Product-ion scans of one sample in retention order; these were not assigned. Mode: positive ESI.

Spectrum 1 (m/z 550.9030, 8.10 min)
  543.3817 ... 13
  505.3356 ... 12
  487.3258 ... 18
  485.3459 ... 15
  447.2969 ... 13
  445.3154 ... 11
  429.2780 ... 39
  371.2404 ... 36
  369.2608 ... 27
  331.2056 ... 12
  311.2171 ... 12
  255.1606 ... 11
  233.1739 ... 11
  231.1944 ... 24
  175.1338 ... 21
  173.1527 ... 100
  117.0910 ... 17
  115.1128 ... 28

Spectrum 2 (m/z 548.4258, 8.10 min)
  543.3857 ... 35
  505.3328 ... 22
  485.3416 ... 26
  447.2939 ... 34
  445.3059 ... 28
  429.2815 ... 43
  427.2999 ... 41
  389.2461 ... 23
  371.2429 ... 37
  369.2610 ... 43
  311.2185 ... 42
  233.1784 ... 26
  231.1962 ... 26
  175.1331 ... 35
  173.1526 ... 100
  117.0905 ... 65
  116.1116 ... 24
  115.1117 ... 59

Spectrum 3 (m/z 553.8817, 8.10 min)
  553.8822 ... 100
  487.3277 ... 1
  485.3402 ... 1
  447.2943 ... 1
  445.3070 ... 1
  429.2872 ... 1
  387.2694 ... 1
  371.2396 ... 2
  369.2604 ... 2
  311.2158 ... 2
  174.1557 ... 1
  173.1529 ... 4
  117.0893 ... 1
  115.1139 ... 1

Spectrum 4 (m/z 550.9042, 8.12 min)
  543.3865 ... 16
  505.3315 ... 13
  487.3226 ... 22
  485.3464 ... 20
  445.3117 ... 19
  429.2823 ... 38
  427.3055 ... 18
  389.2505 ... 15
  387.2720 ... 22
  371.2414 ... 32
  369.2597 ... 27
  311.2202 ... 24
  255.1544 ... 12
  233.1733 ... 12
  231.1945 ... 30
  173.1538 ... 100
  117.0919 ... 32
  115.1117 ... 36

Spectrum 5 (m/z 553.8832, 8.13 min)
  553.8834 ... 100
  429.2808 ... 1
  173.1533 ... 1

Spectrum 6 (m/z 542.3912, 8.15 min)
  487.3252 ... 32
  485.3445 ... 23
  445.3142 ... 31
  430.2844 ... 13
  429.2822 ... 43
  427.3028 ... 21
  387.2724 ... 29
  371.2401 ... 50
  370.2630 ... 14
  369.2609 ... 44
  311.2185 ... 35
  233.1735 ... 17
  231.1929 ... 16
  175.1333 ... 18
  174.1570 ... 11
  173.1537 ... 100
  117.0918 ... 71
  115.1115 ... 40

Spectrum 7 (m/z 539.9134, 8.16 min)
  503.3586 ... 8
  487.3246 ... 13
  485.3430 ... 19
  445.3130 ... 16
  429.2810 ... 36
  427.3031 ... 16
  387.2700 ... 20
  371.2396 ... 30
  369.2599 ... 32
  313.1983 ... 9
  311.2192 ... 30
  255.1554 ... 11
  233.1748 ... 19
  231.1965 ... 14
  175.1335 ... 16
  173.1539 ... 100
  117.0912 ... 81
  115.1119 ... 28

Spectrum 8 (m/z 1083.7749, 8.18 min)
  1083.7756 ... 100
  1080.8226 ... 1
  1079.8218 ... 2
  231.1954 ... 1
  174.1574 ... 1
  173.1535 ... 2
  115.1123 ... 1

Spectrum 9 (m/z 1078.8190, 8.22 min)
  1078.8188 ... 31
  347.2805 ... 4
  291.2168 ... 4
  289.2372 ... 8
  233.1751 ... 12
  232.1979 ... 5
  231.1953 ... 28
  175.1330 ... 10
  174.1570 ... 8
  173.1539 ... 100
  159.1391 ... 5
  157.1230 ... 4
  117.0914 ... 22
  116.1156 ... 3
  115.1119 ... 30
  101.0958 ... 3

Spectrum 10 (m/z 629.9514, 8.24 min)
  612.7409 ... 49
  553.3909 ... 72
  469.2852 ... 48
  429.2816 ... 89
  413.1600 ... 48
  371.2434 ... 68
  353.2292 ... 69
  321.1829 ... 57
  313.8870 ... 49
  291.1958 ... 55
  223.0994 ... 55
  223.0488 ... 48
  190.9020 ... 49
  190.0198 ... 52
  184.8966 ... 48
  157.1228 ... 100
  115.0741 ... 68
  87.0460 ... 51

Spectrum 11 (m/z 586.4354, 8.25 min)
  584.4009 ... 22
  583.9044 ... 67
  583.4045 ... 100
  582.9018 ... 80
  582.4016 ... 15
  554.3830 ... 10
  553.3807 ... 12
  515.3615 ... 11
  506.3345 ... 12
  436.8044 ... 13
  429.2893 ... 24
  408.2700 ... 10
  369.2655 ... 32
  311.2245 ... 20
  273.1662 ... 13
  255.1542 ... 13
  173.1507 ... 21
  117.0924 ... 25

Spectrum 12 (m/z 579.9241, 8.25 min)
  564.3879 ... 19
  563.3798 ... 19
  561.3993 ... 18
  543.3875 ... 19
  503.3523 ... 19
  487.3240 ... 24
  445.3104 ... 31
  429.2826 ... 24
  427.3032 ... 19
  387.2719 ... 20
  371.2403 ... 17
  369.2612 ... 23
  313.1958 ... 18
  233.1760 ... 17
  231.1967 ... 19
  173.1540 ... 100
  117.0930 ... 29
  115.1115 ... 33

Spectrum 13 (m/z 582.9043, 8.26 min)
  582.9042 ... 100
  563.3791 ... 2
  503.3552 ... 1
  486.3515 ... 1
  485.3464 ... 1
  447.2937 ... 1
  445.3150 ... 1
  429.2830 ... 2
  387.2725 ... 1
  371.2422 ... 2
  369.2632 ... 2
  313.1961 ... 1
  311.2141 ... 1
  289.2376 ... 1
  197.1142 ... 1
  175.1311 ... 1
  173.1537 ... 5
  117.0899 ... 2

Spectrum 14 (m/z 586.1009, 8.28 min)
  584.4077 ... 8
  583.9063 ... 23
  583.4052 ... 83
  582.9048 ... 100
  582.4022 ... 21

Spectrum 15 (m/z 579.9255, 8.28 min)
  563.3738 ... 17
  543.3851 ... 15
  505.3342 ... 16
  503.3529 ... 16
  485.3420 ... 21
  445.3150 ... 17
  429.2813 ... 41
  427.3024 ... 19
  387.2725 ... 19
  371.2391 ... 25
  369.2595 ... 22
  311.2186 ... 29
  233.1749 ... 21
  231.1938 ... 23
  175.1324 ... 18
  173.1535 ... 100
  117.0911 ... 48
  115.1119 ... 48

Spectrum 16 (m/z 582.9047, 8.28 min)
  582.9050 ... 100
  429.2810 ... 1
  371.2393 ... 1
  369.2617 ... 1
  311.2193 ... 1
  173.1536 ... 2

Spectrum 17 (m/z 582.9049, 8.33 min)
  582.9055 ... 100
  429.2809 ... 1
  371.2393 ... 1
  173.1536 ... 2
  115.1123 ... 1

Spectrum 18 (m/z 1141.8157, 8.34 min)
  1141.8165 ... 100
  1139.8700 ... 1
  1138.8638 ... 1
  1137.8613 ... 3
  231.1953 ... 1
  174.1573 ... 1
  173.1534 ... 3
  117.0909 ... 1
  115.1122 ... 2

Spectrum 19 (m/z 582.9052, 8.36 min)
  582.9056 ... 100
  371.2401 ... 1
  173.1537 ... 1
  115.1123 ... 1

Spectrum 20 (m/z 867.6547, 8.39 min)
  833.5804 ... 13
  601.4273 ... 17
  429.2810 ... 15
  387.2663 ... 20
  371.2409 ... 17
  291.2179 ... 17
  289.2397 ... 13
  233.1737 ... 27
  232.2013 ... 13
  231.1952 ... 39
  185.1352 ... 13
  175.1311 ... 23
  174.1577 ... 17
  173.1535 ... 100
  159.1412 ... 19
  157.1211 ... 13
  117.0895 ... 29
  115.1124 ... 48

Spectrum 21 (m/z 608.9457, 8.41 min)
  544.3864 ... 14
  543.3885 ... 17
  487.3214 ... 22
  485.3452 ... 22
  445.3132 ... 14
  429.2825 ... 20
  427.3024 ... 14
  387.2770 ... 23
  371.2405 ... 24
  369.2639 ... 15
  312.2192 ... 13
  233.1739 ... 17
  231.1960 ... 39
  175.1331 ... 23
  174.1546 ... 13
  173.1540 ... 100
  117.0925 ... 22
  115.1130 ... 36

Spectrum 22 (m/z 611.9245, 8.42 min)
  611.9252 ... 100
  563.3789 ... 2
  543.3884 ... 2
  486.3423 ... 1
  485.3438 ... 2
  445.3116 ... 2
  429.2795 ... 3
  389.2476 ... 2
  387.2702 ... 3
  372.2453 ... 2
  371.2421 ... 3
  369.2615 ... 2
  313.2043 ... 2
  311.2156 ... 1
  231.1943 ... 2
  173.1532 ... 4
  117.0905 ... 1
  115.1112 ... 3

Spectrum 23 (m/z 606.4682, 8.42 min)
  503.3614 ... 11
  487.3189 ... 15
  445.3131 ... 19
  429.2814 ... 16
  427.3024 ... 10
  389.2478 ... 14
  387.2743 ... 10
  371.2440 ... 20
  369.2628 ... 15
  313.1976 ... 11
  311.2156 ... 22
  289.2386 ... 11
  233.1750 ... 19
  231.1951 ... 34
  175.1340 ... 34
  173.1528 ... 100
  117.0925 ... 38
  115.1124 ... 34

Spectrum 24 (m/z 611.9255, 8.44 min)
  611.9260 ... 100
  563.3784 ... 1
  487.3214 ... 1
  445.3091 ... 1
  429.2828 ... 1
  371.2395 ... 1
  369.2615 ... 1
  311.2181 ... 1
  231.1956 ... 1
  173.1530 ... 3

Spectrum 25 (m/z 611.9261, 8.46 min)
  611.9268 ... 100
  429.2813 ... 1
  173.1534 ... 2
  115.1122 ... 1

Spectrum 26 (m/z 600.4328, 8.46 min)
  543.3868 ... 19
  503.3545 ... 15
  487.3233 ... 18
  485.3456 ... 19
  445.3139 ... 21
  429.2815 ... 41
  427.3040 ... 19
  387.2717 ... 20
  371.2394 ... 45
  369.2612 ... 41
  311.2191 ... 31
  233.1742 ... 33
  231.1962 ... 25
  175.1320 ... 23
  174.1573 ... 21
  173.1536 ... 100
  117.0918 ... 67
  115.1118 ... 57

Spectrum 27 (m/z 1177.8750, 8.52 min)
  611.9221 ... 7
  289.2368 ... 7
  249.2038 ... 5
  233.1733 ... 10
  232.1985 ... 5
  231.1956 ... 21
  176.1389 ... 5
  175.1600 ... 6
  175.1322 ... 9
  174.1550 ... 8
  173.1529 ... 100
  159.1402 ... 4
  157.1244 ... 12
  118.0942 ... 5
  117.0924 ... 26
  116.1159 ... 7
  115.1121 ... 32
  101.0961 ... 4

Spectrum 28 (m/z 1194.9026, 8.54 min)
  1194.9036 ... 48
  347.2789 ... 7
  291.2179 ... 4
  289.2368 ... 8
  249.2056 ... 3
  233.1748 ... 12
  232.1985 ... 6
  231.1956 ... 34
  175.1334 ... 15
  174.1570 ... 11
  173.1539 ... 100
  159.1378 ... 5
  117.0921 ... 25
  115.1123 ... 42

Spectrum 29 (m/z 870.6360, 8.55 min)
  611.4233 ... 19
  603.3959 ... 21
  407.2940 ... 15
  387.2715 ... 18
  371.2408 ... 23
  317.8723 ... 19
  311.2218 ... 17
  289.2347 ... 18
  283.2559 ... 16
  233.1770 ... 20
  232.2019 ... 17
  231.1914 ... 16
  214.1531 ... 26
  173.1533 ... 100
  117.0938 ... 21
  115.1129 ... 54
  101.0944 ... 18
  87.0609 ... 18

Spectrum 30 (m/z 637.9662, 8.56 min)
  621.4189 ... 27
  611.4188 ... 41
  545.3618 ... 21
  543.3891 ... 26
  485.3452 ... 29
  445.3157 ... 22
  429.2789 ... 32
  387.2725 ... 31
  371.2412 ... 28
  369.2630 ... 40
  311.2203 ... 30
  233.1741 ... 23
  231.1958 ... 46
  175.1331 ... 24
  173.1531 ... 100
  159.1377 ... 22
  117.0926 ... 48
  115.1123 ... 42

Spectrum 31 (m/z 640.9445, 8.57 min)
  640.9457 ... 100
  611.4208 ... 2
  563.3785 ... 1
  543.3873 ... 1
  487.3277 ... 1
  485.3448 ... 2
  445.3175 ... 1
  429.2843 ... 3
  427.3047 ... 2
  387.2732 ... 1
  371.2320 ... 2
  331.2125 ... 1
  311.2205 ... 1
  255.1572 ... 2
  231.1942 ... 3
  173.1539 ... 7
  117.0903 ... 3
  115.1118 ... 4

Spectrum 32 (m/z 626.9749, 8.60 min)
  619.4419 ... 12
  601.4304 ... 15
  487.3234 ... 16
  485.3414 ... 16
  429.2820 ... 26
  427.3032 ... 17
  387.2675 ... 15
  371.2420 ... 26
  369.2617 ... 14
  313.1985 ... 12
  311.2197 ... 32
  233.1751 ... 26
  231.1963 ... 27
  175.1314 ... 26
  174.1566 ... 14
  173.1537 ... 100
  117.0912 ... 57
  115.1126 ... 49

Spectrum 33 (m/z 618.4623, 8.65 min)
  615.5787 ... 16
  560.5154 ... 20
  559.5116 ... 29
  558.0112 ... 17
  540.0062 ... 47
  477.9924 ... 16
  415.9664 ... 19
  393.9741 ... 23
  373.9609 ... 17
  249.2024 ... 17
  233.1773 ... 18
  176.1344 ... 26
  175.1314 ... 72
  173.1544 ... 50
  117.0910 ... 100
  115.0775 ... 46
  100.0846 ... 18
  97.0675 ... 16

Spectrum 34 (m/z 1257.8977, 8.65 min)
  1257.8988 ... 100
  1255.9474 ... 1
  1254.9469 ... 3
  1253.9449 ... 3
  1252.9414 ... 2
  289.2367 ... 1
  233.1743 ... 1
  231.1949 ... 2
  175.1324 ... 1
  174.1568 ... 1
  173.1535 ... 6
  117.0905 ... 1
  115.1115 ... 2

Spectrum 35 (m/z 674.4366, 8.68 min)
  642.4525 ... 5
  641.9478 ... 5
  641.4446 ... 42
  640.9464 ... 73
  640.4434 ... 100

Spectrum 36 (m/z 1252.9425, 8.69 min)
  1252.9384 ... 44
  291.2147 ... 4
  289.2378 ... 9
  233.1741 ... 8
  232.1987 ... 4
  231.1944 ... 28
  175.1327 ... 12
  174.1576 ... 10
  173.1536 ... 100
  159.1376 ... 3
  117.0913 ... 19
  116.1167 ... 3
  115.1124 ... 31
  101.0984 ... 5
  99.0821 ... 4

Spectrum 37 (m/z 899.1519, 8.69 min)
  899.1456 ... 9
  487.3245 ... 10
  445.3103 ... 8
  429.2808 ... 12
  371.2387 ... 12
  369.2637 ... 8
  347.2809 ... 7
  311.2216 ... 7
  243.1737 ... 10
  233.1740 ... 16
  231.1954 ... 32
  214.1532 ... 8
  185.1368 ... 13
  175.1317 ... 8
  174.1556 ... 10
  173.1530 ... 100
  117.0910 ... 19
  115.1119 ... 27

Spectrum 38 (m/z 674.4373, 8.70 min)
  642.4521 ... 3
  641.9424 ... 13
  641.4458 ... 36
  640.9444 ... 71
  640.4427 ... 100

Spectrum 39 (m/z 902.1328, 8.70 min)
  902.1336 ... 100
  899.6517 ... 6
  543.3835 ... 3
  487.3260 ... 4
  445.3126 ... 4
  429.2780 ... 5
  427.3018 ... 4
  371.2434 ... 6
  291.2119 ... 5
  289.2354 ... 6
  255.1500 ... 4
  243.1736 ... 5
  231.1967 ... 8
  214.1556 ... 5
  185.1345 ... 5
  173.1532 ... 30
  117.0911 ... 7
  115.1119 ... 12

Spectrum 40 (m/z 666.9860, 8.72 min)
  640.9377 ... 40
  640.4430 ... 56
  487.3185 ... 16
  485.3391 ... 15
  429.2856 ... 32
  427.2973 ... 21
  387.2664 ... 16
  371.2391 ... 34
  369.2596 ... 31
  331.2111 ... 17
  311.2196 ... 26
  233.1772 ... 32
  231.1948 ... 40
  175.1318 ... 15
  174.1564 ... 22
  173.1546 ... 100
  117.0906 ... 49
  115.1129 ... 55

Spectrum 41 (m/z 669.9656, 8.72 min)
  669.9651 ... 100
  641.4500 ... 2
  640.9429 ... 3
  640.4432 ... 2
  487.3264 ... 1
  485.3406 ... 1
  445.3105 ... 1
  429.2825 ... 2
  428.3013 ... 1
  371.2396 ... 3
  369.2645 ... 1
  311.2165 ... 2
  255.1557 ... 2
  231.1931 ... 3
  214.1559 ... 1
  174.1554 ... 2
  173.1537 ... 7
  117.0898 ... 2

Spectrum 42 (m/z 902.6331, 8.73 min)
  902.6343 ... 100
  900.1588 ... 5
  899.6651 ... 5
  899.1553 ... 4
  543.3862 ... 4
  429.2806 ... 9
  427.2968 ... 4
  371.2390 ... 7
  311.2162 ... 4
  233.1756 ... 5
  232.1987 ... 5
  231.1945 ... 18
  214.1550 ... 11
  185.1355 ... 10
  174.1575 ... 8
  173.1537 ... 33
  117.0930 ... 6
  115.1122 ... 16

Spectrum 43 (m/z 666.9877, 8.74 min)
  487.3222 ... 14
  485.3426 ... 13
  445.3139 ... 15
  429.2823 ... 29
  427.3026 ... 13
  387.2705 ... 12
  371.2389 ... 16
  369.2596 ... 18
  311.2171 ... 16
  289.2376 ... 13
  233.1740 ... 18
  231.1954 ... 38
  185.1345 ... 18
  175.1333 ... 15
  174.1572 ... 15
  173.1535 ... 100
  117.0918 ... 41
  115.1119 ... 37

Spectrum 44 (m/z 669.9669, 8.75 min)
  669.9673 ... 100
  429.2828 ... 1
  427.3009 ... 1
  387.2718 ... 1
  371.2397 ... 1
  369.2603 ... 1
  311.2174 ... 1
  231.1949 ... 1
  173.1532 ... 3
  117.0911 ... 1
  115.1122 ... 1

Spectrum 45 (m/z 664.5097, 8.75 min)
  487.3243 ... 8
  485.3437 ... 6
  445.3127 ... 7
  429.2824 ... 19
  427.3024 ... 7
  387.2723 ... 8
  371.2396 ... 15
  369.2619 ... 10
  347.2774 ... 6
  311.2179 ... 9
  289.2354 ... 8
  233.1743 ... 18
  231.1951 ... 30
  175.1327 ... 13
  174.1564 ... 7
  173.1532 ... 100
  117.0912 ... 27
  115.1120 ... 30

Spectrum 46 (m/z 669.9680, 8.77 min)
  669.9691 ... 100
  429.2821 ... 1
  371.2404 ... 1
  369.2607 ... 1
  231.1956 ... 1
  173.1538 ... 2
  115.1121 ... 1

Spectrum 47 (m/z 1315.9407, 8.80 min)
  1315.9397 ... 100
  1313.9946 ... 1
  1313.0952 ... 1
  1312.9819 ... 4
  1311.9901 ... 3
  1310.9822 ... 2
  347.2778 ... 1
  289.2422 ... 1
  249.2052 ... 1
  233.1755 ... 1
  232.2034 ... 1
  231.1941 ... 2
  174.1569 ... 1
  173.1533 ... 5
  160.1395 ... 1
  117.0916 ... 1
  115.1120 ... 2

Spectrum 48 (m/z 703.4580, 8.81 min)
  671.4686 ... 4
  670.9690 ... 12
  670.4681 ... 38
  669.9669 ... 67
  669.4652 ... 100

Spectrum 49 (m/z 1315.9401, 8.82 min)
  1315.9388 ... 100
  1313.9891 ... 1
  1312.9989 ... 2
  1311.9779 ... 3
  1310.9819 ... 2
  291.2124 ... 1
  233.1689 ... 1
  231.1963 ... 2
  176.1389 ... 1
  175.1628 ... 1
  175.1315 ... 1
  175.1079 ... 1
  174.1577 ... 2
  173.1533 ... 6
  157.1221 ... 1
  117.0923 ... 2
  115.1125 ... 4
  115.0741 ... 1

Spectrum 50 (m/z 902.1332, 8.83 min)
  902.1335 ... 100
  899.6539 ... 5
  899.1552 ... 4
  669.9713 ... 4
  543.3846 ... 4
  503.3603 ... 4
  445.3134 ... 3
  429.2815 ... 5
  371.2412 ... 4
  369.2610 ... 4
  311.2186 ... 6
  243.1769 ... 3
  231.1957 ... 7
  214.1561 ... 6
  185.1349 ... 6
  174.1565 ... 5
  173.1531 ... 29
  115.1129 ... 6

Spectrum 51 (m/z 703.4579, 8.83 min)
  670.9715 ... 13
  670.4682 ... 32
  669.9652 ... 68
  669.4642 ... 100

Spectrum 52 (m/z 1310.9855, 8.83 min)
  1310.9830 ... 49
  349.2570 ... 4
  347.2824 ... 8
  291.2151 ... 3
  290.2331 ... 3
  289.2384 ... 10
  233.1750 ... 9
  232.1984 ... 3
  231.1958 ... 27
  231.1481 ... 4
  175.1336 ... 14
  174.1550 ... 13
  173.1535 ... 100
  117.0910 ... 12
  115.1127 ... 46
  101.0973 ... 5
  99.0811 ... 4

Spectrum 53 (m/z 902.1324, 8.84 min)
  902.1334 ... 100
  900.1508 ... 4
  899.6553 ... 5
  487.3273 ... 3
  429.2821 ... 5
  371.2395 ... 4
  369.2580 ... 3
  347.2767 ... 3
  311.2174 ... 3
  289.2358 ... 3
  243.1753 ... 3
  233.1764 ... 3
  231.1960 ... 5
  214.1549 ... 5
  185.1350 ... 5
  173.1538 ... 23
  117.0922 ... 3
  115.1121 ... 8

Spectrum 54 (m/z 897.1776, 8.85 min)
  669.9664 ... 7
  543.3867 ... 8
  487.3236 ... 8
  429.2822 ... 13
  427.3002 ... 7
  371.2387 ... 9
  369.2607 ... 10
  311.2190 ... 11
  289.2372 ... 12
  243.1740 ... 7
  233.1744 ... 19
  231.1949 ... 29
  214.1540 ... 8
  175.1333 ... 17
  174.1579 ... 13
  173.1535 ... 100
  117.0912 ... 23
  115.1128 ... 29

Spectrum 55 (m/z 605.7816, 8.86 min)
  563.3729 ... 15
  545.3625 ... 15
  503.3226 ... 18
  487.3261 ... 22
  445.3100 ... 16
  429.2837 ... 41
  427.3037 ... 14
  387.2694 ... 15
  371.2404 ... 28
  369.2608 ... 21
  311.2164 ... 20
  255.1588 ... 33
  231.1935 ... 33
  214.1512 ... 14
  175.1360 ... 32
  173.1537 ... 100
  117.0904 ... 37
  115.1088 ... 16

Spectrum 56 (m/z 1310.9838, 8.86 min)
  1310.9744 ... 25
  902.6439 ... 7
  901.6280 ... 9
  289.2356 ... 8
  284.0926 ... 6
  233.1776 ... 14
  232.2271 ... 6
  232.1959 ... 7
  231.1958 ... 26
  175.1315 ... 8
  173.1532 ... 100
  159.1379 ... 7
  117.0902 ... 19
  116.1223 ... 7
  116.1073 ... 9
  115.1111 ... 31
  115.0685 ... 6
  99.0890 ... 7

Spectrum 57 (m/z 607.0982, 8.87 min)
  601.4246 ... 23
  505.3372 ... 29
  487.3275 ... 38
  447.2879 ... 23
  429.2799 ... 56
  379.2547 ... 30
  371.2401 ... 44
  369.2590 ... 41
  311.2191 ... 24
  282.2794 ... 21
  255.1539 ... 23
  233.1764 ... 28
  231.1957 ... 32
  185.1346 ... 20
  173.1536 ... 100
  117.0908 ... 41
  116.1142 ... 24
  115.1110 ... 57

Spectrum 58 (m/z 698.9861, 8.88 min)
  698.9874 ... 100
  670.4656 ... 1
  669.9689 ... 2
  669.4631 ... 5
  543.3881 ... 1
  487.3242 ... 1
  445.3125 ... 1
  429.2841 ... 2
  387.2711 ... 1
  371.2390 ... 2
  369.2566 ... 2
  231.1943 ... 2
  214.1568 ... 1
  185.1355 ... 1
  174.1565 ... 1
  173.1535 ... 7
  117.0899 ... 1
  115.1126 ... 2

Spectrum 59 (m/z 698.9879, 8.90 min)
  698.9893 ... 100
  445.3138 ... 1
  429.2825 ... 1
  371.2402 ... 1
  369.2617 ... 1
  231.1956 ... 1
  214.1547 ... 1
  173.1535 ... 4
  117.0911 ... 1
  115.1122 ... 2

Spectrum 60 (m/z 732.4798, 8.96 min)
  700.4907 ... 6
  699.9892 ... 20
  699.4871 ... 35
  698.9885 ... 90
  698.4865 ... 100

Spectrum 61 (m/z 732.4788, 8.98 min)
  700.4860 ... 5
  699.9924 ... 13
  699.4876 ... 43
  698.9869 ... 79
  698.4863 ... 100

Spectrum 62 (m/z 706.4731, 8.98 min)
  706.4690 ... 100
  704.4694 ... 4
  669.9625 ... 5
  526.8276 ... 3
  445.2558 ... 4
  443.2770 ... 5
  368.9560 ... 3
  367.2252 ... 3
  352.2049 ... 4
  317.8696 ... 5
  233.1693 ... 8
  229.0093 ... 3
  223.0603 ... 4
  184.8828 ... 4
  173.1544 ... 5
  170.0301 ... 3
  159.1279 ... 3
  115.1109 ... 5

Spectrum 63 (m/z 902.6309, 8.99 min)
  902.6300 ... 100
  900.1421 ... 7
  737.5076 ... 5
  698.9858 ... 6
  698.4909 ... 15
  505.3318 ... 6
  487.3231 ... 6
  485.3460 ... 6
  445.3195 ... 6
  427.3004 ... 8
  311.2134 ... 5
  233.1727 ... 9
  231.1965 ... 6
  185.1363 ... 6
  173.1519 ... 20
  117.0915 ... 5
  115.1120 ... 7
  115.0766 ... 6

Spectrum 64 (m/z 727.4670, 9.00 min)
  699.9913 ... 9
  699.4896 ... 26
  698.9866 ... 44
  698.7072 ... 3
  698.4874 ... 100
  487.3346 ... 3
  371.2013 ... 3
  233.1718 ... 4
  173.1523 ... 12
  115.1127 ... 6

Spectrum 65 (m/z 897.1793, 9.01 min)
  853.5883 ... 21
  698.9865 ... 37
  698.4883 ... 26
  487.3286 ... 18
  371.2380 ... 41
  347.2780 ... 15
  309.2326 ... 15
  291.2093 ... 14
  289.2332 ... 25
  233.1761 ... 49
  231.1943 ... 61
  214.1533 ... 15
  175.1321 ... 50
  174.1535 ... 18
  173.1528 ... 100
  117.0913 ... 41
  115.1122 ... 26
  99.0836 ... 19

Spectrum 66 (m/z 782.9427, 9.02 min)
  779.9423 ... 5
  779.5364 ... 5
  779.0061 ... 4
  709.9930 ... 5
  700.4901 ... 8
  699.9841 ... 17
  699.4903 ... 65
  699.2241 ... 7
  699.1302 ... 5
  698.9866 ... 100
  698.4844 ... 96
  628.4417 ... 4
  443.1955 ... 4
  399.2329 ... 6
  368.9487 ... 5
  357.8638 ... 4
  240.0643 ... 4
  203.1323 ... 5

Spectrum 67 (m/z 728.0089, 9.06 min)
  728.0099 ... 100
  698.4858 ... 1
  487.3234 ... 1
  445.3120 ... 1
  429.2811 ... 2
  427.3004 ... 1
  387.2684 ... 1
  371.2395 ... 1
  369.2603 ... 1
  311.2196 ... 1
  231.1951 ... 2
  214.1554 ... 1
  185.1338 ... 1
  173.1537 ... 4
  117.0912 ... 1
  115.1121 ... 2

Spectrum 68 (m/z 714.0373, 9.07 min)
  619.4402 ... 9
  487.3240 ... 12
  485.3456 ... 14
  445.3105 ... 13
  429.2837 ... 18
  427.3027 ... 9
  387.2711 ... 10
  371.2387 ... 29
  369.2583 ... 14
  311.2174 ... 12
  233.1739 ... 34
  231.1962 ... 24
  175.1344 ... 26
  174.1575 ... 9
  173.1537 ... 100
  117.0911 ... 38
  115.1115 ... 36
  115.0770 ... 9

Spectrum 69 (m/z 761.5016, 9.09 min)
  729.5131 ... 6
  729.0092 ... 11
  728.5109 ... 44
  728.0084 ... 77
  727.5068 ... 100

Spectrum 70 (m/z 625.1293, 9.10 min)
  623.0267 ... 43
  622.4266 ... 23
  622.0277 ... 100
  621.4114 ... 21
  563.3810 ... 25
  540.0094 ... 30
  475.9883 ... 18
  437.7983 ... 23
  429.2767 ... 24
  389.2525 ... 31
  371.2358 ... 33
  369.2634 ... 30
  231.1932 ... 19
  175.1309 ... 24
  173.1544 ... 74

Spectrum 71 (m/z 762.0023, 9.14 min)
  729.5146 ... 5
  729.0132 ... 19
  728.5100 ... 51
  728.0095 ... 100
  727.5068 ... 99

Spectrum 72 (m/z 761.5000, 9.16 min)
  729.5078 ... 4
  729.0131 ... 18
  728.5090 ... 45
  728.0095 ... 100
  727.5079 ... 99

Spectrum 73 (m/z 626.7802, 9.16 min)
  622.4196 ... 22
  621.4220 ... 37
  563.3800 ... 31
  487.3280 ... 24
  445.3099 ... 55
  429.2844 ... 43
  427.3029 ... 22
  387.2715 ... 23
  371.2417 ... 31
  370.2596 ... 21
  369.2585 ... 45
  311.2166 ... 30
  231.1947 ... 26
  185.1350 ... 23
  173.1532 ... 100
  117.0913 ... 32
  115.1118 ... 74

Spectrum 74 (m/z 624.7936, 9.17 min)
  623.0259 ... 39
  622.0292 ... 100
  621.4135 ... 22
  540.0003 ... 18
  505.3335 ... 20
  487.3259 ... 12
  389.2520 ... 15
  387.2736 ... 16
  371.2381 ... 26
  369.2590 ... 19
  314.2041 ... 13
  313.1982 ... 13
  255.1568 ... 20
  231.1944 ... 23
  175.1340 ... 28
  173.1535 ... 49
  117.0922 ... 34
  115.1111 ... 25

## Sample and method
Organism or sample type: Homo sapiens
Mass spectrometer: maXis
Preparation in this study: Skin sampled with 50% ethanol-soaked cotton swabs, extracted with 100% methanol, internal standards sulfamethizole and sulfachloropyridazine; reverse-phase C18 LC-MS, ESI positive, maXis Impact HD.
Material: axilla skin swab
Extract: methanol 100%
Side: Left
Time: clinic visit
Clinical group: transplant recipients, chronic illness
Treatment: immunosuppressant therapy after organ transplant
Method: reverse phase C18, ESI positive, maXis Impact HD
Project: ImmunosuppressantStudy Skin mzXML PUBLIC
